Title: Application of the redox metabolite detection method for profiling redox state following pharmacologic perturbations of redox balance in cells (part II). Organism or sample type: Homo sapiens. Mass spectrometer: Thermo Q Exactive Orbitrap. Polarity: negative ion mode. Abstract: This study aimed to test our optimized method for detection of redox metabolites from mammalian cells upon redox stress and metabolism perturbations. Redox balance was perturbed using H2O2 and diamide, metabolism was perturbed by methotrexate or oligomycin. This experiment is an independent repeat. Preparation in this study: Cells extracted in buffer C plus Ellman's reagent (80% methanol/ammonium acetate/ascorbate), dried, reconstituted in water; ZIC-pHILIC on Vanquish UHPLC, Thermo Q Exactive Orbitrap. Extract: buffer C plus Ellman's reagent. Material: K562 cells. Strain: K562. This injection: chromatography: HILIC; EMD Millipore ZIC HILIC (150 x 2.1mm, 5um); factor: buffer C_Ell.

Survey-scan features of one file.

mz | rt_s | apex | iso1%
175.025 | 842 | 4.7e6 | 7
173.105 | 849 | 4.4e7 | 7
131.083 | 849 | 8.0e6 | 6
521.328 | 849 | 3.9e6 | 21
369.199 | 849 | 2.8e6 | -
347.217 | 849 | 2.6e6 | 12
695.444 | 849 | 1.8e6 | 30
156.078 | 849 | 1.1e6 | -
175.025 | 855 | 4.2e6 | -
94.981 | 855 | 1.1e6 | -
195.087 | 860 | 1.2e6 | 7
128.035 | 860 | 1.1e6 | -
410.961 | 936 | 3.0e6 | -
228.932 | 1135 | 7.1e7 | 2
100.986 | 1135 | 2.5e7 | -
140.978 | 1135 | 1.1e7 | -
166.958 | 1135 | 1.0e7 | -
367.883 | 1135 | 9.3e6 | -
96.988 | 1135 | 1.6e6 | -
401.370 | 1135 | 1.2e6 | -
272.922 | 1135 | 1.1e6 | -
294.904 | 1136 | 3.9e7 | 3
268.924 | 1136 | 8.0e6 | -
188.939 | 1137 | 7.1e7 | 3
122.968 | 1137 | 5.6e7 | 1
334.896 | 1137 | 3.8e7 | 4
162.960 | 1137 | 3.3e7 | -
440.861 | 1137 | 1.7e7 | 5
206.950 | 1137 | 1.2e7 | 2
506.832 | 1137 | 8.6e6 | 6
312.914 | 1137 | 6.3e6 | 5
824.729 | 1137 | 5.0e6 | 10
546.825 | 1137 | 5.0e6 | 8
184.968 | 1137 | 4.6e6 | -
930.694 | 1137 | 2.6e6 | 12
144.976 | 1137 | 2.2e6 | -
718.765 | 1137 | 2.1e6 | -
738.760 | 1137 | 1.1e6 | -
400.868 | 1138 | 3.7e7 | 5
612.799 | 1138 | 8.0e6 | 9
